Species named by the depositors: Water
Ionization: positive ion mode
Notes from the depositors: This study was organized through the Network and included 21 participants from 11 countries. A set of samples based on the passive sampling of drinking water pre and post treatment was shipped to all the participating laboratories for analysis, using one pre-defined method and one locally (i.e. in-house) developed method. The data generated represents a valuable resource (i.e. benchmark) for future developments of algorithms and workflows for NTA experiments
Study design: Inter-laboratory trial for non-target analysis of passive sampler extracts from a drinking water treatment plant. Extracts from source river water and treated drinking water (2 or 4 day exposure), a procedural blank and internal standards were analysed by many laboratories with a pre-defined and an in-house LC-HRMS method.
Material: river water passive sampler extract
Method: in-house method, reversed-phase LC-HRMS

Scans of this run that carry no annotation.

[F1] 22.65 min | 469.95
86.058 100
133.099 24
215.139 23
286.022 92
286.027 80
286.036 22
288.022 29
318.049 35
318.054 32
346.089 21
364.093 29
437.231 26
437.237 23
439.206 29
439.247 21
443.217 25
443.222 26
445.211 21
445.237 21
445.243 23
445.255 23
449.150 84
450.160 22
451.140 26
451.152 25
451.161 22
451.233 20
451.241 22
453.215 23
453.230 23
453.254 26
457.205 23
457.235 20
461.227 21
463.261 24
467.225 21

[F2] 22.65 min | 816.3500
641.234 29
643.241 44
643.251 32
643.262 29
643.273 29
644.245 31
647.306 28
647.317 41
651.277 29
653.285 29
653.331 34
655.314 31
659.251 31
663.291 29
665.310 31
669.281 43
669.289 40
669.310 100
669.321 44
670.299 28
670.306 33
670.317 29
671.306 30
671.339 29
675.309 29
677.284 30
677.336 28
685.284 29
701.275 32
707.307 36
709.313 33
733.315 33
733.353 28
737.274 38
743.359 32
745.343 28

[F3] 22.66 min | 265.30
81.070 54
91.052 48
93.067 38
93.070 42
105.063 55
105.068 91
107.083 59
107.088 37
119.084 89
121.064 37
121.099 47
129.068 66
131.081 69
131.085 73
133.101 78
142.076 37
143.083 89
145.097 100
147.115 44
155.078 38
155.082 58
157.099 71
157.102 69
159.117 65
169.101 72
171.115 75
173.093 38
173.130 42
181.098 48
183.112 54
183.115 51
185.131 52
195.115 55
197.128 40
197.134 43
199.112 39

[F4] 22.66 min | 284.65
55.054 53
69.069 50
81.070 62
93.070 56
105.069 93
107.082 75
109.100 47
117.065 56
119.082 77
119.085 97
121.101 52
129.070 58
131.082 100
133.099 80
133.102 55
135.079 57
143.082 59
143.085 68
145.097 90
149.095 52
155.082 53
155.085 60
157.099 88
159.078 60
159.113 76
169.101 47
171.078 65
171.113 77
171.116 64
183.117 53
185.095 49
193.100 48
195.113 60
197.136 47
209.130 47
282.158 59

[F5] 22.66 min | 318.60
95.084 72
105.066 100
105.071 56
107.085 83
109.062 67
109.100 59
119.084 96
121.099 91
131.081 53
131.084 56
133.099 86
135.079 67
143.083 88
145.099 91
147.076 53
147.117 59
157.099 91
159.115 88
159.118 53
161.095 54
169.101 64
171.113 79
171.116 87
175.112 51
183.115 65
197.130 69
199.114 54
223.146 51
311.163 56
311.168 53
311.198 62
313.180 91
313.187 71
315.186 53
315.191 61
315.196 81

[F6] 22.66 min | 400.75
95.083 59
105.068 67
107.083 67
109.100 62
119.082 83
121.098 61
123.078 50
131.084 50
133.101 76
135.078 57
145.099 100
147.115 61
149.092 65
149.095 52
159.110 57
159.117 63
161.094 69
163.110 48
171.115 59
173.093 88
173.096 50
187.111 54
187.142 48
195.113 52
197.130 58
375.207 54
377.217 47
381.238 47
383.190 54
383.215 50
383.220 57
383.228 59
385.201 52
389.221 50
393.197 49
399.219 65

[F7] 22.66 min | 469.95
86.060 100
109.062 33
109.099 34
119.081 33
121.099 31
149.090 30
286.017 45
286.027 82
318.051 37
435.205 34
437.240 30
439.241 29
441.200 30
441.259 30
441.268 29
443.216 30
443.240 30
445.214 30
445.234 32
447.242 33
447.254 31
449.135 49
449.141 44
449.147 68
449.153 59
449.165 34
449.192 31
451.155 30
451.247 30
455.243 40
457.216 31
457.222 31
457.240 34
459.188 31
459.233 31
459.242 34

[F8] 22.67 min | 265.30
55.053 52
81.069 43
91.051 37
93.069 32
105.068 88
107.083 74
117.067 47
119.085 100
128.060 44
129.066 51
131.084 59
133.101 52
135.078 35
141.069 41
142.076 34
143.082 68
143.085 58
145.099 69
147.115 32
155.082 43
157.099 77
157.102 78
159.115 54
159.118 50
165.065 33
165.068 37
169.101 51
171.076 34
171.115 66
173.093 38
181.096 36
181.100 46
183.113 51
185.129 34
195.113 36
211.143 36

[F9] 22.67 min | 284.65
81.067 48
93.067 67
95.087 52
105.066 98
107.086 76
117.067 49
119.082 100
121.062 68
121.096 67
121.099 68
131.082 76
131.085 67
133.096 51
133.099 63
143.083 72
145.096 51
145.101 67
147.113 59
149.095 47
155.085 49
157.099 79
157.102 68
159.078 51
159.113 65
161.095 68
169.097 53
171.116 73
173.131 60
175.112 51
181.098 47
183.112 54
183.115 55
185.131 80
195.115 45
266.996 50
282.158 50

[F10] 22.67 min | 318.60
55.054 45
93.067 56
105.069 73
107.082 93
107.085 61
109.100 61
119.084 100
121.098 62
121.101 69
129.068 42
131.084 59
133.098 56
133.102 43
135.078 52
143.085 58
145.099 85
147.079 49
149.095 54
157.097 61
157.101 70
159.113 57
159.117 48
169.095 43
169.099 43
171.115 63
175.073 44
183.112 45
185.095 53
195.115 62
209.132 42
211.143 57
225.131 52
313.177 64
313.187 44
315.191 43
315.201 51

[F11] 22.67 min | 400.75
95.084 55
105.068 62
107.083 81
109.100 62
119.082 100
119.085 74
121.098 69
121.101 66
123.078 55
133.099 67
135.076 65
135.081 61
145.097 62
147.115 61
157.097 54
159.113 73
159.117 56
161.092 50
161.095 50
171.115 56
173.093 50
177.090 57
185.131 49
373.195 55
377.220 48
378.254 52
381.203 55
383.184 48
383.215 49
385.199 53
387.202 48
389.182 52
389.188 47
393.172 50
397.194 62
399.214 54

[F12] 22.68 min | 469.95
86.055 51
86.059 100
121.099 71
123.078 54
161.092 49
286.024 78
286.029 70
433.268 49
435.213 56
437.231 50
437.240 59
439.197 49
441.197 48
441.206 48
441.253 47
443.231 48
443.240 54
445.196 53
445.202 52
445.225 50
445.234 64
449.135 67
449.144 74
449.150 61
449.236 47
451.214 63
453.227 63
455.189 49
455.204 50
455.225 62
455.240 54
457.213 53
459.230 57
459.251 73
463.264 48
467.210 48

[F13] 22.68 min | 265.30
55.053 41
69.068 47
93.069 44
95.083 39
95.085 47
105.068 100
107.083 52
107.086 52
117.069 48
119.085 94
121.062 43
121.098 55
129.066 47
129.070 50
131.082 71
133.098 62
133.101 54
135.079 39
142.074 43
143.082 83
143.087 51
145.097 87
147.113 48
155.084 44
157.099 89
159.110 39
159.115 79
169.099 61
171.115 73
173.133 42
181.100 41
185.096 42
185.129 46
195.113 39
197.130 49
199.146 39

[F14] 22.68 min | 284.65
81.067 44
93.067 50
95.084 41
105.066 73
105.069 60
107.080 49
107.083 52
107.086 76
109.099 52
119.084 71
121.062 41
121.098 56
121.101 57
121.104 40
131.082 62
131.086 71
133.099 47
135.078 54
143.082 50
143.085 58
143.089 50
145.097 60
147.115 41
149.021 43
157.094 43
157.099 100
159.115 61
161.094 41
163.072 44
169.099 46
171.113 61
173.091 52
173.130 44
183.115 50
195.115 41
266.996 58

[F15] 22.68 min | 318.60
81.069 33
93.070 42
95.085 33
105.068 63
107.083 45
109.102 39
119.084 100
119.087 56
121.062 33
121.099 42
121.102 41
131.084 59
133.099 57
135.078 38
135.081 32
135.113 33
143.082 41
145.099 71
147.115 37
157.097 47
157.101 47
159.079 37
159.117 40
169.097 40
169.101 40
171.115 57
185.095 33
195.115 35
197.132 33
209.130 33
209.136 42
253.157 35
313.180 41
313.192 33
315.183 39
315.193 45

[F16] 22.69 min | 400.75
93.069 74
107.082 74
107.085 85
119.081 65
119.084 100
121.099 66
131.084 66
133.096 62
133.099 82
135.076 66
135.079 72
145.097 68
145.101 77
149.099 70
157.097 70
159.113 71
159.117 62
171.117 72
175.112 62
199.112 62
213.126 68
229.119 61
373.200 92
373.209 85
379.191 81
381.203 68
383.185 72
383.195 65
383.217 84
383.223 63
385.199 62
393.206 68
395.218 65
397.202 71
397.216 63
399.219 62

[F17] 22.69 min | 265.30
91.051 48
93.067 41
105.066 93
107.080 42
107.083 59
117.065 39
119.082 84
119.085 85
119.090 45
121.096 40
121.099 56
121.102 43
128.059 37
129.066 40
129.070 44
131.086 68
133.099 57
135.076 41
135.079 37
142.076 48
143.084 95
145.099 100
147.115 38
155.082 62
155.085 45
157.099 80
159.113 70
161.096 47
169.099 64
171.113 67
173.095 50
179.080 40
183.113 56
185.129 42
197.130 45
213.126 40

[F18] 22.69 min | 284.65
69.069 57
81.070 43
95.084 47
105.069 92
105.072 40
107.083 70
119.082 100
121.101 55
123.078 42
129.068 55
130.062 42
131.082 61
131.086 56
133.094 49
133.098 68
135.078 46
135.081 45
143.084 62
145.099 85
145.104 49
149.018 44
157.097 51
157.102 47
159.076 42
159.111 69
159.117 58
161.092 41
169.099 51
171.115 51
173.093 47
173.132 48
183.115 61
185.093 49
197.130 61
207.113 52
225.120 42

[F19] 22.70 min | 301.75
81.067 34
93.070 29
95.084 44
105.066 37
105.069 35
107.082 48
109.102 35
119.082 55
119.085 39
121.060 29
121.064 40
121.099 31
131.082 39
133.099 39
135.078 29
143.084 34
145.097 44
145.102 29
147.079 31
157.099 54
159.076 34
159.079 37
159.115 31
165.047 100
169.097 29
171.113 31
173.095 29
183.115 30
195.113 31
199.106 30
255.064 51
255.071 52
257.066 31
297.183 31
299.157 30
299.193 33

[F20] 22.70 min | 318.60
95.083 50
105.066 97
105.071 48
107.083 100
109.096 46
109.099 66
109.103 49
119.082 77
119.085 70
121.102 51
123.078 48
131.084 73
133.098 62
143.084 53
145.096 72
145.101 64
147.117 49
157.099 82
159.115 66
161.094 51
163.108 46
169.101 48
171.113 53
171.117 48
183.113 50
185.127 45
197.130 55
209.130 47
225.124 59
227.140 49
311.163 45
313.168 46
313.173 59
313.180 87
315.186 49
315.191 59

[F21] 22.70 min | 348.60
105.068 86
107.085 92
109.096 55
119.084 88
121.098 86
127.120 61
131.084 60
133.099 75
135.079 65
143.082 54
145.099 100
147.113 59
147.117 53
149.095 56
157.099 75
159.111 71
159.115 78
161.094 58
171.113 69
173.093 58
173.133 59
183.113 60
187.107 53
189.089 54
195.113 53
199.112 60
201.126 55
240.233 61
329.170 59
331.186 62
333.166 59
335.191 53
339.192 57
339.197 51
345.204 52
345.209 55

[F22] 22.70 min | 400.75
95.083 44
105.066 65
105.069 43
107.085 52
109.098 52
109.101 53
119.084 100
121.101 62
123.077 45
123.080 52
133.098 63
135.076 43
135.081 63
135.117 48
143.084 47
145.101 58
147.117 44
149.093 46
157.099 75
159.115 70
161.094 44
171.115 54
175.108 50
199.110 47
373.195 43
381.203 58
385.191 43
385.196 47
385.204 50
385.210 44
385.229 46
387.205 50
389.210 48
391.168 44
395.185 46
397.199 48

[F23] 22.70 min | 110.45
51.020 11
51.022 15
53.037 9
53.937 5
55.052 13
55.054 13
55.934 100
56.940 21
57.934 71
58.064 99
59.071 31
59.073 25
59.075 15
59.930 24
60.985 5
62.928 31
64.926 9
64.928 6
65.038 16
67.054 12
67.936 5
70.064 5
71.928 30
72.936 52
77.037 37
79.054 13
79.941 5
80.048 9
81.069 7
81.935 77
91.052 26
98.960 7
103.051 6
103.954 5
105.065 7
105.068 11

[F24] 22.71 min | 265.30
55.052 47
105.068 100
107.082 49
107.085 69
117.067 47
119.084 89
119.087 74
121.099 47
129.066 58
129.070 60
131.084 83
131.087 48
133.098 67
142.076 49
143.085 93
145.096 66
145.099 93
147.081 63
155.080 61
155.085 68
157.097 89
157.104 74
159.111 61
159.118 58
167.082 50
169.097 56
169.101 75
171.115 76
173.133 48
183.114 47
183.119 50
185.131 47
187.109 49
197.130 51
197.136 47
211.147 47

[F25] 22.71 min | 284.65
81.069 43
105.065 68
105.069 92
107.080 45
107.085 100
109.099 41
119.081 58
119.084 92
121.096 43
121.099 42
123.078 57
130.062 53
131.079 44
131.086 63
133.098 73
133.101 77
135.079 47
143.082 63
145.097 68
145.101 84
149.021 53
157.101 67
159.078 51
159.115 83
161.094 50
169.099 62
169.102 69
171.111 57
171.117 44
183.114 66
183.119 53
193.098 49
195.111 42
195.115 46
209.132 42
266.999 48

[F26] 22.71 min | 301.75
69.068 40
95.084 44
105.066 57
105.069 55
107.082 47
117.069 39
119.081 51
119.084 99
121.062 44
131.081 55
131.084 55
133.099 49
135.081 46
143.085 44
145.096 39
145.101 68
147.117 40
155.080 52
157.099 68
159.076 42
159.079 56
159.115 54
165.045 100
165.052 49
169.099 57
171.115 58
173.095 58
183.114 52
185.129 41
195.113 47
197.094 39
209.132 42
255.066 98
255.073 74
257.064 52
299.201 47

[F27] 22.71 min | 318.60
105.066 65
105.069 81
107.082 69
107.085 76
109.099 56
119.084 100
121.101 78
123.078 56
131.084 59
133.096 65
133.099 54
135.074 59
135.081 95
143.085 67
145.097 88
145.101 97
147.112 63
155.082 54
157.099 73
157.102 69
159.113 63
159.117 99
171.113 63
173.095 56
183.110 64
183.115 56
187.111 56
195.115 61
197.130 69
211.149 63
223.147 60
225.124 70
311.168 54
313.175 72
313.183 61
313.188 81

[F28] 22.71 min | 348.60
81.069 60
95.083 57
95.085 46
105.066 67
107.082 71
107.085 86
119.084 100
121.098 50
121.101 55
127.119 64
127.123 64
131.084 54
133.098 58
133.101 72
135.079 49
143.084 76
145.101 86
147.113 60
157.099 74
157.102 47
159.115 62
161.096 50
163.112 47
171.115 77
171.118 50
173.093 54
195.115 64
199.108 44
199.112 45
201.124 45
209.130 49
213.122 48
215.141 46
240.233 88
341.209 44
343.152 48

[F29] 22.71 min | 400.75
105.068 77
107.085 70
109.101 65
119.081 79
119.084 80
121.099 87
123.077 61
123.080 59
131.084 65
133.098 89
133.101 100
135.074 58
135.079 74
145.099 88
147.117 77
149.093 63
157.097 95
157.101 78
159.113 84
161.092 67
161.129 64
171.115 69
175.110 66
239.142 66
371.194 61
373.203 74
375.194 58
377.165 59
377.201 63
377.209 78
381.206 71
383.187 58
385.207 59
387.180 72
391.221 58
399.214 62

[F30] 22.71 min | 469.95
119.085 67
147.113 63
159.117 64
433.242 67
433.251 69
435.199 80
435.208 76
437.202 80
437.228 78
439.209 75
439.238 64
439.256 63
441.215 66
441.227 98
443.181 90
443.211 72
443.234 86
443.243 67
443.252 63
445.223 65
445.228 100
447.195 69
449.254 66
451.197 69
451.226 66
451.244 75
451.277 64
453.212 68
453.236 73
453.260 70
455.222 68
455.237 81
456.241 67
457.205 63
461.230 81
463.249 72

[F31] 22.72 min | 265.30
67.053 43
69.069 52
81.069 48
93.069 44
95.083 43
105.068 100
107.083 57
117.069 45
119.084 87
121.099 42
128.060 39
129.068 60
131.081 47
131.086 72
133.098 60
133.101 60
135.079 45
143.084 91
143.089 49
145.099 81
145.102 63
147.113 41
155.080 39
155.085 57
157.099 69
159.115 68
161.094 46
169.099 59
171.115 65
171.118 46
181.098 38
183.112 43
183.115 60
187.109 41
195.115 40
197.128 45

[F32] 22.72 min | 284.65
95.085 73
105.068 100
107.085 79
109.099 43
117.065 47
119.084 84
119.087 61
121.101 60
129.068 42
131.084 55
131.087 44
133.098 63
133.101 76
133.104 47
135.079 47
143.080 49
143.085 59
145.099 69
155.084 51
157.095 66
157.099 75
159.113 60
159.117 55
161.094 66
163.110 57
169.097 50
169.101 51
171.113 55
173.096 66
183.115 59
185.091 44
187.111 43
195.115 55
195.119 42
197.130 54
197.134 48

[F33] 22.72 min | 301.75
95.084 57
105.068 66
107.082 64
119.084 78
123.077 46
131.086 49
133.101 59
135.079 49
143.082 58
143.085 48
145.096 65
145.101 58
147.081 54
155.084 44
157.097 82
157.101 70
159.079 51
159.113 58
161.094 52
165.047 85
165.050 58
169.097 47
169.101 55
171.115 56
183.114 71
195.113 60
197.128 48
197.134 54
211.145 52
213.128 45
223.147 45
255.064 100
255.069 99
257.059 48
297.184 55
299.196 55

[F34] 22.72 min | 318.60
105.068 79
107.082 84
107.086 65
109.064 67
119.081 74
119.084 86
121.064 54
121.098 84
131.084 68
133.099 100
135.078 58
135.081 57
143.082 66
143.085 66
145.096 64
145.099 86
145.102 69
157.101 92
159.076 62
159.113 70
161.094 56
171.115 68
173.093 60
183.112 80
187.111 59
195.115 60
197.128 60
199.110 55
207.064 66
211.147 57
303.160 57
313.173 74
313.178 58
313.185 64
315.191 74
315.198 63

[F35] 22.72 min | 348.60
95.084 62
105.065 53
105.068 73
107.085 77
109.099 58
119.082 81
119.085 93
121.062 65
121.099 66
127.119 59
127.123 54
131.084 72
133.099 89
135.078 63
135.081 50
143.082 62
143.087 64
145.097 79
145.101 79
147.113 51
147.117 53
149.095 66
157.099 100
157.102 61
159.111 60
161.094 53
161.097 54
171.113 64
173.093 54
173.133 50
175.106 49
183.115 65
187.109 54
329.170 54
331.183 50
331.188 58

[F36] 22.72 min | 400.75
81.069 51
95.084 49
105.069 56
107.083 80
107.086 71
109.099 77
119.084 100
121.099 50
123.078 58
123.114 49
133.098 71
133.101 59
135.079 64
145.101 64
147.115 52
147.118 47
149.095 52
157.099 68
159.079 52
159.113 62
159.117 56
163.074 46
171.113 48
173.091 55
173.098 50
175.110 51
187.109 48
187.113 51
189.129 47
371.196 46
373.198 69
377.173 48
377.201 48
383.215 51
383.223 48
385.226 66

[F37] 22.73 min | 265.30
67.054 45
81.067 40
81.070 53
91.054 42
93.069 53
105.069 77
107.082 64
117.067 44
119.084 100
121.062 45
121.101 54
129.065 52
129.068 49
131.084 81
131.087 46
133.099 64
141.069 40
142.074 42
143.083 74
145.099 93
155.084 58
155.087 53
157.099 72
159.113 52
159.118 63
161.094 49
169.101 51
171.115 67
173.095 49
173.130 39
183.115 50
185.131 49
187.109 40
195.113 45
209.134 45
213.126 42

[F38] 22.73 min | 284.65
81.066 54
81.069 70
91.052 44
105.069 75
107.083 78
107.086 62
109.100 63
117.068 45
119.085 100
121.098 64
129.068 50
131.084 53
133.096 48
133.101 47
135.078 51
143.082 79
143.085 73
145.099 71
147.079 52
147.113 62
155.082 48
157.097 78
157.101 59
159.115 65
161.094 53
169.099 62
171.113 63
171.118 58
173.095 44
173.130 44
181.098 43
183.113 64
183.119 45
195.113 56
195.117 43
197.134 42

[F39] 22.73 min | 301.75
69.069 51
91.054 53
93.069 53
105.069 100
107.083 72
119.084 95
121.062 53
121.065 55
121.099 55
129.068 56
131.082 76
133.099 58
143.082 60
145.099 78
145.104 64
155.084 51
157.099 82
159.079 64
159.113 58
159.117 61
161.092 57
165.047 56
169.099 51
171.113 68
171.116 52
173.093 62
183.113 54
185.131 53
195.115 66
195.119 51
255.062 88
255.069 94
297.150 58
297.183 65
299.164 67
299.196 55

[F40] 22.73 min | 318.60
81.067 44
95.083 58
105.068 70
107.085 86
109.062 48
119.082 68
119.085 68
121.060 44
121.099 59
131.082 53
131.085 47
133.098 63
133.101 50
135.078 53
143.083 57
143.087 53
145.101 100
157.099 76
159.115 45
161.094 50
169.097 50
169.101 61
171.111 59
171.116 47
173.095 54
173.131 48
175.106 47
183.113 51
195.115 50
199.112 44
207.058 46
207.066 94
207.117 58
209.132 52
313.182 72
315.193 62
